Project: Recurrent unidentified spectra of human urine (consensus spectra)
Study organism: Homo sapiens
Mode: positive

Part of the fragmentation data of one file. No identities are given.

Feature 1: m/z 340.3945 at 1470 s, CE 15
80.9480 -- 41 | 275.8640 -- 17 | 294.8366 -- 41
298.8790 -- 11 | 299.9441 -- 9 | 312.8474 -- 30
317.8535 -- 14 | 323.2769 -- 25 | 340.3943 -- 1000

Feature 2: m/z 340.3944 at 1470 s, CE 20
80.9479 -- 36 | 93.0368 -- 12 | 275.8438 -- 6
294.8369 -- 38 | 312.8471 -- 25 | 323.2770 -- 18
340.3944 -- 1000

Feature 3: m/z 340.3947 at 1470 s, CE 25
80.9480 -- 34 | 93.0367 -- 19 | 261.9649 -- 6
294.8366 -- 22 | 312.8477 -- 30 | 340.3944 -- 1000

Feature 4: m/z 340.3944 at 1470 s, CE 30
80.9481 -- 40 | 93.0369 -- 25 | 95.0857 -- 11
117.9799 -- 10 | 250.8471 -- 12 | 261.9643 -- 9
293.8373 -- 7 | 294.8371 -- 35 | 312.8474 -- 13
340.3944 -- 1000

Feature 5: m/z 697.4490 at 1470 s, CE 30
697.4500 -- 1000

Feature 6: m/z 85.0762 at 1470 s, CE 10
56.0496 -- 10 | 85.0762 -- 1000

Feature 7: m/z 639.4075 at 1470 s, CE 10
639.4074 -- 1000

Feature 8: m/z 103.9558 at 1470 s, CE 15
58.0653 -- 55 | 62.9292 -- 1000 | 75.1000 -- 40
103.9558 -- 92

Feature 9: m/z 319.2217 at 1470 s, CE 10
272.8523 -- 21 | 319.2218 -- 1000

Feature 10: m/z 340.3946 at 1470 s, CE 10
80.9479 -- 22 | 294.8370 -- 19 | 298.7926 -- 5
298.8788 -- 32 | 299.8943 -- 5 | 299.9445 -- 6
312.8471 -- 5 | 317.8028 -- 7 | 317.8539 -- 29
317.9551 -- 6 | 323.2770 -- 27 | 335.8638 -- 8
340.3944 -- 1000

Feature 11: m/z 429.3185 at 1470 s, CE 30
429.3183 -- 1000

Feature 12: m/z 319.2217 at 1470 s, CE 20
254.8420 -- 11 | 272.8524 -- 54 | 319.2219 -- 1000

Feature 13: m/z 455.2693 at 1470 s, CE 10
306.8957 -- 7 | 315.1486 -- 23 | 390.7993 -- 31
391.7992 -- 17 | 455.2689 -- 1000

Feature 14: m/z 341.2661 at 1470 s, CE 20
283.2631 -- 108 | 341.2663 -- 1000

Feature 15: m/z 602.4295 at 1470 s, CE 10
173.0784 -- 44 | 494.3023 -- 34 | 502.8140 -- 527
503.3157 -- 198 | 602.4288 -- 1000

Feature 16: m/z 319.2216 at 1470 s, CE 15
254.8426 -- 6 | 272.8521 -- 29 | 319.2218 -- 1000

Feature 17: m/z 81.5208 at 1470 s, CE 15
54.0341 -- 48 | 56.9651 -- 1000 | 79.0181 -- 86

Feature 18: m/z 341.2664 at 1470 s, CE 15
80.9477 -- 20 | 107.9666 -- 19 | 122.0574 -- 5
152.9464 -- 19 | 173.0784 -- 30 | 228.9980 -- 55
299.9260 -- 114 | 300.8766 -- 6 | 300.9075 -- 24
300.9268 -- 19 | 317.9189 -- 6 | 317.9369 -- 23
323.2759 -- 42 | 341.2661 -- 1000

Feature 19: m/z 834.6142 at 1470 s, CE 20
87.0396 -- 108 | 89.0553 -- 724 | 131.0661 -- 69
133.0817 -- 1000 | 175.0925 -- 74 | 177.1082 -- 504
219.1190 -- 25 | 221.1347 -- 122 | 265.1611 -- 61
309.1876 -- 48 | 353.2141 -- 35 | 635.3832 -- 207
636.3864 -- 26 | 834.6141 -- 74

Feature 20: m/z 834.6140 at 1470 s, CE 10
89.0551 -- 8 | 133.0817 -- 20 | 177.1082 -- 16
221.1343 -- 6 | 309.1874 -- 6 | 353.2140 -- 6
355.0669 -- 5 | 635.3832 -- 147 | 636.3871 -- 15
817.5889 -- 17 | 834.6139 -- 1000

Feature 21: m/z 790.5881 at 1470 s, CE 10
89.0555 -- 8 | 133.0820 -- 18 | 177.1084 -- 15
221.1350 -- 6 | 591.3571 -- 155 | 592.3610 -- 16
773.5621 -- 17 | 790.5879 -- 1000

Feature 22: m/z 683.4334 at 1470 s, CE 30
89.0558 -- 143 | 91.0534 -- 120 | 114.0624 -- 203
225.0397 -- 137 | 227.1975 -- 220 | 239.0917 -- 167
317.2061 -- 1000 | 359.0263 -- 358 | 360.0269 -- 316
361.0225 -- 106 | 598.3275 -- 542

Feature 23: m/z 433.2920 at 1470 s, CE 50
80.9458 -- 48 | 83.0083 -- 240 | 89.0577 -- 58
90.9746 -- 62 | 112.0476 -- 156 | 127.0347 -- 40
142.0583 -- 134 | 155.0662 -- 127 | 171.0612 -- 134
199.0924 -- 42 | 293.1350 -- 249 | 333.1665 -- 102
375.1983 -- 40 | 433.2921 -- 1000

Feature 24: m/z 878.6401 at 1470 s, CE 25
87.0393 -- 168 | 89.0549 -- 1000 | 117.0864 -- 24
130.0817 -- 30 | 131.0657 -- 68 | 133.0814 -- 850
175.0922 -- 42 | 177.1078 -- 247 | 221.1342 -- 34
286.9866 -- 32

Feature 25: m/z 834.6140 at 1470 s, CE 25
87.0396 -- 136 | 89.0552 -- 1000 | 117.0866 -- 20
131.0660 -- 61 | 133.0817 -- 849 | 175.0925 -- 42
177.1081 -- 264 | 221.1346 -- 40

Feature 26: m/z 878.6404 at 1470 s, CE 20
87.0393 -- 131 | 89.0550 -- 773 | 117.0865 -- 25
131.0658 -- 87 | 133.0814 -- 1000 | 175.0922 -- 82
177.1079 -- 501 | 219.1186 -- 31 | 221.1344 -- 123
265.1609 -- 54 | 309.1872 -- 47 | 353.2135 -- 34
679.4093 -- 142 | 878.6409 -- 53

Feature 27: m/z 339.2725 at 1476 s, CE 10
190.9018 -- 36 | 256.8533 -- 29 | 274.8260 -- 24
274.8638 -- 56 | 292.8366 -- 39 | 297.8799 -- 74
297.9433 -- 57 | 298.7921 -- 23 | 298.8593 -- 24
298.8777 -- 67 | 315.8522 -- 80 | 315.8898 -- 28
316.8884 -- 25 | 339.2713 -- 1000

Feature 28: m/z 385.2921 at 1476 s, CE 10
126.8280 -- 14 | 142.8409 -- 14 | 178.2262 -- 54
228.9974 -- 18 | 230.9932 -- 15 | 235.9107 -- 18
236.9071 -- 80 | 238.9063 -- 15 | 344.9163 -- 27
350.9464 -- 14 | 355.2917 -- 16 | 362.9270 -- 24
363.6673 -- 14 | 385.2923 -- 1000

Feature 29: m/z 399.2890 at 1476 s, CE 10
80.9478 -- 34 | 89.9848 -- 26 | 95.0945 -- 26
116.9395 -- 25 | 125.9343 -- 26 | 199.0729 -- 61
221.0887 -- 26 | 228.9977 -- 52 | 230.9935 -- 90
258.8206 -- 32 | 299.1617 -- 161 | 358.8356 -- 29
376.9635 -- 45 | 399.2885 -- 1000

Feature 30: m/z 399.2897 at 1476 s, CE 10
50.9919 -- 19 | 56.0580 -- 17 | 99.0683 -- 17
99.0844 -- 18 | 157.0248 -- 19 | 159.0990 -- 17
199.0726 -- 49 | 228.9974 -- 39 | 230.9941 -- 113
299.1624 -- 117 | 330.8194 -- 23 | 376.9609 -- 24
377.1198 -- 18 | 399.2880 -- 1000

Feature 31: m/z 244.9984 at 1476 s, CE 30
117.0848 -- 104 | 138.9694 -- 87 | 160.0120 -- 83
160.9742 -- 79 | 172.0049 -- 78 | 173.0135 -- 1000
176.0009 -- 104 | 184.8889 -- 206 | 196.0292 -- 127
205.0003 -- 108 | 206.9954 -- 115 | 207.0161 -- 135
209.0115 -- 148 | 227.1222 -- 299

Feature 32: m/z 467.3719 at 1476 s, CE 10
50.9909 -- 10 | 97.8981 -- 14 | 102.9198 -- 9
207.2524 -- 14 | 227.1882 -- 13 | 245.1772 -- 15
347.9196 -- 14 | 409.1502 -- 9 | 414.3438 -- 14
426.2192 -- 23 | 444.1564 -- 17 | 458.7930 -- 13
462.8618 -- 27 | 467.3715 -- 1000

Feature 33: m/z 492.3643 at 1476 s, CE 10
173.0780 -- 24 | 384.2350 -- 225 | 384.7366 -- 71
392.7486 -- 1000 | 393.2503 -- 430 | 492.3635 -- 377

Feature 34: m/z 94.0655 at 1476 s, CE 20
62.0240 -- 12 | 67.0544 -- 5 | 71.0294 -- 208
78.0371 -- 10 | 80.0347 -- 57 | 82.0139 -- 9
91.0008 -- 11 | 94.0655 -- 1000

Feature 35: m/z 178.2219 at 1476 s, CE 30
73.0282 -- 319 | 80.0495 -- 525 | 88.0215 -- 992
88.0758 -- 451 | 94.9469 -- 610 | 95.8994 -- 519
114.0915 -- 570 | 118.9673 -- 589 | 127.9797 -- 920
136.0870 -- 909 | 141.9840 -- 469 | 150.1025 -- 633
150.9958 -- 873 | 155.9334 -- 1000

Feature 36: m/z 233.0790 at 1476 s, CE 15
96.9219 -- 442 | 113.0570 -- 67 | 165.0131 -- 62
173.0784 -- 356 | 187.1126 -- 86 | 191.0031 -- 63
191.0545 -- 69 | 191.9695 -- 317 | 202.9800 -- 151
206.9754 -- 114 | 209.9797 -- 578 | 210.0033 -- 61
220.9902 -- 82 | 233.0789 -- 1000

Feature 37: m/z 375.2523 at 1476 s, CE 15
80.9479 -- 61 | 87.9661 -- 33 | 90.9768 -- 103
107.9670 -- 53 | 139.1630 -- 61 | 189.0985 -- 55
226.8785 -- 56 | 226.9520 -- 57 | 236.1463 -- 39
260.8899 -- 68 | 285.1931 -- 58 | 338.8861 -- 65
370.8707 -- 78 | 375.2508 -- 1000

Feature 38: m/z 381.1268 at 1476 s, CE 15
80.9480 -- 71 | 173.0787 -- 1000 | 175.0024 -- 35
184.8893 -- 39 | 195.1225 -- 132 | 228.9984 -- 310
230.9934 -- 148 | 232.9912 -- 45 | 238.9985 -- 38
244.8453 -- 104 | 244.9724 -- 63 | 312.8330 -- 50
363.2906 -- 77 | 363.3130 -- 35

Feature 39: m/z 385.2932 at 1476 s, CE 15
80.9478 -- 10 | 90.9768 -- 15 | 100.8764 -- 10
150.1935 -- 11 | 165.1046 -- 10 | 184.8889 -- 19
228.9981 -- 27 | 230.9936 -- 20 | 236.9068 -- 27
242.8470 -- 17 | 298.9122 -- 14 | 300.8059 -- 14
326.9235 -- 13 | 385.2925 -- 1000

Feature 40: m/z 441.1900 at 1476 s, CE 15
80.9480 -- 54 | 107.9672 -- 28 | 133.0855 -- 25
165.0847 -- 25 | 171.9547 -- 24 | 211.9365 -- 25
219.1299 -- 27 | 226.9511 -- 26 | 241.1778 -- 24
274.1331 -- 27 | 315.1806 -- 48 | 359.1340 -- 26
408.8184 -- 24 | 441.1894 -- 1000

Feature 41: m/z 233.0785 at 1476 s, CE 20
93.0553 -- 31 | 119.0020 -- 31 | 163.0281 -- 147
165.0819 -- 30 | 175.1313 -- 45 | 178.9160 -- 31
186.0443 -- 37 | 189.0432 -- 55 | 194.9115 -- 37
207.0544 -- 158 | 209.9789 -- 43 | 212.9220 -- 34
215.0890 -- 110 | 233.0789 -- 1000

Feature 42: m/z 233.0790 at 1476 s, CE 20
60.9320 -- 26 | 96.9220 -- 40 | 131.0429 -- 33
163.0280 -- 86 | 189.0439 -- 58 | 190.0537 -- 32
207.0543 -- 70 | 209.1062 -- 33 | 215.0883 -- 29
233.0793 -- 1000

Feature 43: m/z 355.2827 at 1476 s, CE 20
80.9479 -- 36 | 82.9448 -- 34 | 90.9767 -- 32
184.8889 -- 37 | 228.9984 -- 420 | 229.9977 -- 31
286.9558 -- 25 | 287.9551 -- 43 | 290.8899 -- 48
308.9006 -- 158 | 308.9375 -- 28 | 309.9007 -- 25
331.9168 -- 47 | 355.2826 -- 1000

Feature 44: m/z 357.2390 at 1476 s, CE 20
51.0739 -- 21 | 54.0390 -- 28 | 80.9477 -- 50
90.9766 -- 35 | 112.9419 -- 30 | 115.9639 -- 63
120.0272 -- 26 | 209.7879 -- 28 | 212.0114 -- 28
220.9347 -- 58 | 270.1205 -- 32 | 286.2087 -- 32
310.8996 -- 51 | 357.2402 -- 1000

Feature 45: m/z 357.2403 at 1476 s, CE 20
89.1091 -- 27 | 109.0431 -- 19 | 115.9641 -- 97
116.9619 -- 30 | 174.8093 -- 21 | 220.9345 -- 56
241.0706 -- 35 | 286.0385 -- 30 | 288.9218 -- 35
331.1196 -- 26 | 333.8251 -- 60 | 334.0899 -- 31
334.8229 -- 55 | 357.2404 -- 1000

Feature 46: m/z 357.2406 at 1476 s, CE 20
80.9479 -- 74 | 90.9767 -- 102 | 99.9084 -- 60
115.9640 -- 217 | 168.9202 -- 57 | 178.2268 -- 232
220.9351 -- 269 | 225.9513 -- 62 | 288.9222 -- 140
289.9372 -- 91 | 302.0101 -- 60 | 310.9003 -- 127
348.3742 -- 54 | 357.2400 -- 1000

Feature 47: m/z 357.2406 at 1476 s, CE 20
69.0529 -- 14 | 75.9560 -- 15 | 80.0701 -- 23
88.9181 -- 23 | 104.0469 -- 22 | 220.9353 -- 25
251.8407 -- 18 | 256.1374 -- 26 | 257.2268 -- 23
285.9014 -- 25 | 319.2910 -- 30 | 339.1819 -- 26
357.2410 -- 1000

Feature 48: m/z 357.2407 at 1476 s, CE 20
50.0677 -- 11 | 115.9646 -- 27 | 144.1078 -- 20
196.9448 -- 21 | 202.8852 -- 19 | 208.9933 -- 18
221.1991 -- 21 | 231.7979 -- 14 | 303.2337 -- 18
310.9013 -- 21 | 357.2409 -- 1000

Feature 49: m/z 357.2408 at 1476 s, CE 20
117.0972 -- 34 | 220.9349 -- 35 | 288.1370 -- 44
297.0493 -- 35 | 310.9005 -- 44 | 357.2408 -- 1000

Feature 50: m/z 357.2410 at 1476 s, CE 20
50.0053 -- 12 | 59.0368 -- 12 | 66.0853 -- 20
96.0688 -- 12 | 118.0999 -- 13 | 138.8176 -- 23
172.1251 -- 20 | 241.8607 -- 20 | 248.2606 -- 20
284.9457 -- 18 | 310.8999 -- 39 | 334.8258 -- 20
353.8237 -- 22 | 357.2408 -- 1000

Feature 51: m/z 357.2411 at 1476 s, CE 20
69.9927 -- 25 | 74.0402 -- 14 | 106.9499 -- 14
124.0327 -- 27 | 209.8667 -- 14 | 250.2029 -- 29
258.1996 -- 28 | 266.7504 -- 26 | 298.6804 -- 18
320.7948 -- 27 | 346.2881 -- 28 | 355.7115 -- 24
357.2411 -- 1000

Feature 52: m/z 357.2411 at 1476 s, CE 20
82.9647 -- 20 | 88.0391 -- 16 | 93.9229 -- 17
106.8632 -- 16 | 108.0992 -- 26 | 110.1210 -- 22
220.9347 -- 30 | 310.8994 -- 40 | 357.2407 -- 1000

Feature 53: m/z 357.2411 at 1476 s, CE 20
50.9602 -- 22 | 58.9000 -- 15 | 119.1600 -- 26
141.0551 -- 26 | 155.0852 -- 27 | 164.0388 -- 25
199.7639 -- 28 | 226.8056 -- 27 | 239.2658 -- 24
357.2410 -- 1000

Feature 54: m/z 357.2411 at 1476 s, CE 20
80.9480 -- 50 | 145.0264 -- 31 | 178.8418 -- 38
220.9355 -- 39 | 280.7600 -- 28 | 351.7443 -- 35
357.2407 -- 1000

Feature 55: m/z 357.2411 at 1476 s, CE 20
113.8858 -- 34 | 119.0683 -- 30 | 147.0791 -- 29
156.1514 -- 35 | 248.7557 -- 31 | 254.8688 -- 30
310.9015 -- 32 | 332.0216 -- 29 | 353.7373 -- 32
357.2411 -- 1000

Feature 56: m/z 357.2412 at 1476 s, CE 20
78.9607 -- 35 | 79.9644 -- 20 | 80.9481 -- 37
89.9783 -- 18 | 144.1321 -- 28 | 184.0335 -- 36
227.9375 -- 31 | 258.8763 -- 28 | 288.1287 -- 33
294.1948 -- 20 | 312.2552 -- 36 | 357.2409 -- 1000

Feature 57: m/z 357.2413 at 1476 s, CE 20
124.1591 -- 30 | 190.2392 -- 57 | 231.8105 -- 54
260.2912 -- 30 | 295.0211 -- 56 | 303.9697 -- 46
351.6796 -- 56 | 357.2413 -- 1000

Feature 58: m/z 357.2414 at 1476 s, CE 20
55.9870 -- 20 | 64.9419 -- 21 | 66.9985 -- 22
106.9054 -- 18 | 157.0269 -- 21 | 178.2272 -- 86
219.2676 -- 21 | 220.9351 -- 23 | 229.2474 -- 20
333.8288 -- 22 | 357.2409 -- 1000

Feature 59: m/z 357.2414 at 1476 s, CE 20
74.0896 -- 32 | 78.9495 -- 61 | 101.0773 -- 52
115.9648 -- 52 | 123.8909 -- 56 | 178.2286 -- 125
212.8056 -- 63 | 220.9350 -- 74 | 302.0894 -- 49
309.3784 -- 58 | 310.9002 -- 84 | 318.9553 -- 39
322.0459 -- 34 | 357.2403 -- 1000

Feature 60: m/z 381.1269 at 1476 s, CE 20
80.9478 -- 84 | 90.9767 -- 64 | 173.0786 -- 1000
175.0029 -- 65 | 184.8894 -- 104 | 195.1227 -- 142
228.9981 -- 378 | 230.9940 -- 160 | 232.9915 -- 48
238.9989 -- 93 | 244.8447 -- 170 | 244.9725 -- 102
277.2166 -- 45 | 363.2904 -- 53

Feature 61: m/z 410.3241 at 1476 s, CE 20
51.8990 -- 22 | 80.9742 -- 14 | 119.9462 -- 25
134.8443 -- 28 | 151.9445 -- 29 | 178.2256 -- 65
220.9344 -- 46 | 382.1999 -- 15 | 394.6743 -- 27
410.3240 -- 1000

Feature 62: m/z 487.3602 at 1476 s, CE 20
61.9112 -- 43 | 78.1014 -- 42 | 87.9985 -- 25
111.0837 -- 42 | 115.1445 -- 41 | 116.9664 -- 38
171.1014 -- 48 | 198.8345 -- 43 | 280.2980 -- 36
449.1442 -- 37 | 474.5294 -- 36 | 479.4816 -- 42
487.3606 -- 1000

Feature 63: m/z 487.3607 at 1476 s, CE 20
67.0966 -- 26 | 102.0951 -- 26 | 118.9495 -- 30
157.9182 -- 27 | 220.0129 -- 26 | 244.1871 -- 27
267.8579 -- 29 | 326.9931 -- 27 | 358.2080 -- 25
373.0280 -- 26 | 433.1435 -- 26 | 466.0835 -- 27
479.7426 -- 26 | 487.3620 -- 1000

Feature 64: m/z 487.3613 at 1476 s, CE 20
74.8933 -- 52 | 80.9479 -- 53 | 85.1087 -- 52
88.9398 -- 49 | 94.1242 -- 49 | 169.0823 -- 55
195.9088 -- 52 | 199.8712 -- 55 | 214.8871 -- 32
304.9564 -- 40 | 323.3564 -- 54 | 342.8466 -- 51
378.4026 -- 52 | 487.3608 -- 1000

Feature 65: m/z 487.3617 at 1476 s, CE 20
57.9296 -- 16 | 63.0781 -- 18 | 90.9767 -- 18
104.0719 -- 17 | 122.9378 -- 16 | 173.8264 -- 18
174.1253 -- 17 | 195.1833 -- 17 | 212.2172 -- 17
220.9358 -- 16 | 342.7845 -- 18 | 357.1476 -- 29
459.5089 -- 18 | 487.3608 -- 1000

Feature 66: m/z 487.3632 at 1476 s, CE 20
90.9763 -- 28 | 110.0030 -- 25 | 112.0425 -- 32
112.1216 -- 26 | 202.1053 -- 25 | 236.2038 -- 27
304.3012 -- 32 | 392.0989 -- 27 | 410.3381 -- 25
421.4840 -- 25 | 487.3616 -- 1000

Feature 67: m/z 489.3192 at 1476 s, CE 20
55.9315 -- 22 | 64.8861 -- 11 | 89.0599 -- 21
93.8592 -- 11 | 140.0965 -- 21 | 172.9420 -- 18
295.6942 -- 20 | 310.2510 -- 18 | 315.1430 -- 20
406.0149 -- 14 | 447.6513 -- 21 | 489.3190 -- 1000

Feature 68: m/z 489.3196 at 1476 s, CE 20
79.9864 -- 17 | 114.0745 -- 15 | 137.0556 -- 18
165.8904 -- 17 | 220.9718 -- 12 | 228.1703 -- 18
309.3489 -- 19 | 344.8517 -- 20 | 382.1396 -- 16
423.4736 -- 20 | 454.4000 -- 17 | 489.3191 -- 1000

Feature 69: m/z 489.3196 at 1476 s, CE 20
92.9343 -- 20 | 110.8818 -- 21 | 128.9712 -- 21
178.2265 -- 39 | 269.0236 -- 22 | 274.7195 -- 21
295.7771 -- 21 | 300.8573 -- 22 | 359.6960 -- 21
383.1331 -- 23 | 398.4626 -- 21 | 469.1928 -- 20
471.9144 -- 23 | 489.3189 -- 1000

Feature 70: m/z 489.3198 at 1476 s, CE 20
133.0860 -- 28 | 157.8429 -- 15 | 239.2499 -- 25
247.9747 -- 27 | 266.0884 -- 23 | 297.7693 -- 30
306.0626 -- 26 | 419.9913 -- 26 | 430.7195 -- 27
433.2401 -- 30 | 476.9322 -- 23 | 489.3183 -- 1000

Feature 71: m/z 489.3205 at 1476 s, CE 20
58.0274 -- 24 | 97.0462 -- 15 | 175.2164 -- 27
221.8606 -- 15 | 234.1098 -- 28 | 249.1712 -- 15
262.2834 -- 30 | 280.9648 -- 16 | 386.1015 -- 27
390.7347 -- 27 | 460.5609 -- 24 | 469.4236 -- 28
489.3186 -- 1000

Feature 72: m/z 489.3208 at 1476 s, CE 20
59.0012 -- 22 | 65.9331 -- 17 | 74.9700 -- 10
176.1814 -- 13 | 178.2259 -- 21 | 214.9180 -- 18
247.2500 -- 9 | 251.0240 -- 10 | 312.3068 -- 17
314.0826 -- 10 | 328.3430 -- 15 | 445.5139 -- 20
464.9797 -- 18 | 489.3187 -- 1000

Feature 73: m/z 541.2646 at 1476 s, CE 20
133.0861 -- 26 | 144.1859 -- 24 | 173.0525 -- 24
265.0356 -- 20 | 340.3223 -- 14 | 497.1695 -- 22
526.4470 -- 22 | 541.2633 -- 1000

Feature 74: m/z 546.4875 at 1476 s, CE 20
123.8643 -- 20 | 173.0616 -- 19 | 177.1120 -- 20
178.2292 -- 36 | 261.2937 -- 19 | 281.9073 -- 17
282.9986 -- 18 | 300.2234 -- 21 | 328.8174 -- 20
376.3380 -- 20 | 378.1898 -- 21 | 388.7624 -- 18
493.4277 -- 18 | 546.4883 -- 1000

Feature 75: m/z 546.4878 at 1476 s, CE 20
51.9617 -- 22 | 54.0850 -- 24 | 133.0861 -- 26
178.2261 -- 51 | 209.8170 -- 25 | 271.7788 -- 23
330.1092 -- 24 | 394.6750 -- 26 | 412.5039 -- 26
465.1002 -- 23 | 479.9921 -- 24 | 515.9077 -- 22
531.7079 -- 22 | 546.4879 -- 1000

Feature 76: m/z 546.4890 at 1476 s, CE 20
77.0704 -- 35 | 86.9050 -- 34 | 86.9809 -- 34
114.0401 -- 35 | 182.0749 -- 28 | 271.2556 -- 36
301.2234 -- 21 | 301.9566 -- 32 | 399.0131 -- 32
404.9551 -- 34 | 408.1628 -- 32 | 510.4090 -- 30
546.4882 -- 1000

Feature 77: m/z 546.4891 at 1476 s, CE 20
54.9835 -- 27 | 70.9963 -- 26 | 91.8707 -- 32
133.0859 -- 34 | 178.2291 -- 89 | 191.8117 -- 29
194.2116 -- 27 | 282.3020 -- 34 | 323.3803 -- 30
546.4883 -- 1000

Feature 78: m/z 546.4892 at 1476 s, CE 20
52.9861 -- 20 | 54.9119 -- 20 | 55.9449 -- 15
103.0480 -- 11 | 133.0858 -- 27 | 138.8929 -- 10
174.9910 -- 19 | 178.2282 -- 37 | 258.2353 -- 17
291.2302 -- 23 | 467.1477 -- 20 | 546.4889 -- 1000

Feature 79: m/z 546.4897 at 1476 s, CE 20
64.9819 -- 16 | 89.0598 -- 24 | 133.0860 -- 63
177.1120 -- 18 | 260.1246 -- 17 | 273.2506 -- 17
394.1621 -- 17 | 403.2336 -- 26 | 529.3762 -- 49
546.4892 -- 1000

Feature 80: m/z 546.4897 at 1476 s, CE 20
62.8950 -- 17 | 89.0597 -- 26 | 133.0859 -- 37
151.8056 -- 18 | 207.9854 -- 18 | 291.2339 -- 18
310.9224 -- 17 | 334.0665 -- 17 | 370.9903 -- 18
390.2684 -- 21 | 403.2317 -- 22 | 436.4075 -- 19
529.3771 -- 20 | 546.4891 -- 1000

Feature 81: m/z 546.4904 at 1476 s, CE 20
89.0597 -- 41 | 111.8476 -- 15 | 115.8599 -- 16
133.0861 -- 34 | 257.2507 -- 19 | 291.2323 -- 29
318.9871 -- 14 | 329.8783 -- 14 | 388.2225 -- 15
403.2336 -- 24 | 406.4968 -- 16 | 529.3742 -- 32
544.8228 -- 16 | 546.4890 -- 1000

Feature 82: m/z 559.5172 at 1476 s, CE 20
54.9910 -- 14 | 62.9167 -- 26 | 89.0598 -- 27
90.9765 -- 19 | 126.1426 -- 15 | 163.1226 -- 28
178.2280 -- 48 | 219.7470 -- 14 | 372.7226 -- 27
394.3618 -- 24 | 433.7848 -- 29 | 498.6782 -- 24
536.5070 -- 24 | 559.5175 -- 1000

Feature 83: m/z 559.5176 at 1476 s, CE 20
58.0240 -- 14 | 108.0488 -- 14 | 117.0052 -- 7
133.0859 -- 15 | 259.9263 -- 14 | 303.9846 -- 15
321.9770 -- 13 | 326.3602 -- 15 | 352.6962 -- 14
359.9825 -- 13 | 514.3709 -- 14 | 559.5173 -- 1000

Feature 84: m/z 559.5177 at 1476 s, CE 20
86.0592 -- 65 | 91.0904 -- 63 | 110.9384 -- 54
175.8790 -- 62 | 254.1910 -- 45 | 263.8963 -- 36
273.0166 -- 41 | 335.3975 -- 63 | 378.1653 -- 62
425.1982 -- 69 | 444.4292 -- 52 | 527.4532 -- 64
538.0555 -- 54 | 559.5175 -- 1000

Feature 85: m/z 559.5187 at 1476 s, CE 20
50.0154 -- 17 | 113.0861 -- 22 | 140.0362 -- 22
203.0355 -- 20 | 209.1915 -- 22 | 312.7782 -- 23
336.9786 -- 16 | 394.0104 -- 24 | 478.8578 -- 15
532.4866 -- 23 | 536.5867 -- 24 | 559.5175 -- 1000

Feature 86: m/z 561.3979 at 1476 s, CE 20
133.9042 -- 21 | 146.9391 -- 23 | 155.9814 -- 24
156.9593 -- 22 | 207.2086 -- 14 | 219.9936 -- 22
288.9222 -- 29 | 346.2159 -- 25 | 390.7108 -- 24
395.0461 -- 23 | 465.9063 -- 23 | 499.6598 -- 24
546.3505 -- 25 | 561.3975 -- 1000

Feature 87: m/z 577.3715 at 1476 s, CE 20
53.9460 -- 16 | 63.9280 -- 17 | 89.0599 -- 41
133.0860 -- 33 | 217.8674 -- 32 | 253.2802 -- 29
311.1476 -- 28 | 353.0066 -- 31 | 354.4296 -- 28
482.5058 -- 31 | 565.8069 -- 29 | 577.3716 -- 1000

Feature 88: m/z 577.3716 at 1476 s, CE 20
78.8733 -- 42 | 83.9520 -- 29 | 102.0232 -- 29
122.0932 -- 33 | 202.9837 -- 31 | 204.1891 -- 32
223.2425 -- 31 | 282.1992 -- 33 | 282.2172 -- 31
328.2975 -- 34 | 350.7826 -- 30 | 355.0717 -- 62
411.8686 -- 37 | 577.3714 -- 1000

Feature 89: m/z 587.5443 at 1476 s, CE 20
59.0352 -- 28 | 80.9477 -- 24 | 89.0598 -- 59
133.0860 -- 71 | 150.1681 -- 39 | 157.8786 -- 42
178.2265 -- 89 | 184.2392 -- 41 | 191.0243 -- 42
264.0909 -- 52 | 300.7917 -- 42 | 577.8543 -- 43
587.5488 -- 1000

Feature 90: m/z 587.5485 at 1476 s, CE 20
89.0596 -- 38 | 133.0856 -- 52 | 178.2256 -- 93
304.1593 -- 31 | 363.0325 -- 31 | 371.1602 -- 34
443.8113 -- 31 | 472.4385 -- 32 | 492.7747 -- 32
508.0890 -- 34 | 515.4994 -- 32 | 522.8936 -- 31
575.9288 -- 30 | 587.5486 -- 1000

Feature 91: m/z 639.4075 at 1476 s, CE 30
184.0723 -- 12 | 639.4074 -- 1000
